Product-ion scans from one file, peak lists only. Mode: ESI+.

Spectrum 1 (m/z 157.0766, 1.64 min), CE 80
mz 142.079, rel 100
mz 141.070, rel 84
mz 129.070, rel 74
mz 66.933, rel 60
mz 128.063, rel 55
mz 44.935, rel 44

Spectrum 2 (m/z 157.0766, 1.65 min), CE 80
mz 70.065, rel 100
mz 154.028, rel 80
mz 142.078, rel 73
mz 51.439, rel 67
mz 64.519, rel 65
mz 86.604, rel 58
mz 111.659, rel 56

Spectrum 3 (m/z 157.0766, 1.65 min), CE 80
mz 153.985, rel 100
mz 153.976, rel 93
mz 65.952, rel 85
mz 153.926, rel 84
mz 88.118, rel 79

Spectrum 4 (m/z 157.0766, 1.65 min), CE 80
mz 70.065, rel 100
mz 96.995, rel 98
mz 106.010, rel 97
mz 49.923, rel 97
mz 54.073, rel 94

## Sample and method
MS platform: Thermo Orbitrap Exploris 480
Study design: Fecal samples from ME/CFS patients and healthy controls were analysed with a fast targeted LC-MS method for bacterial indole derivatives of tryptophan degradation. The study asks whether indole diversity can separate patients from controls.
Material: feces
Extract: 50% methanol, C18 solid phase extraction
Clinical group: healthy control
Sample: chromatography: Reversed phase; CORTECS UPLC T3 (50 x 2.1mm, 1.6um); condition: Control
Study: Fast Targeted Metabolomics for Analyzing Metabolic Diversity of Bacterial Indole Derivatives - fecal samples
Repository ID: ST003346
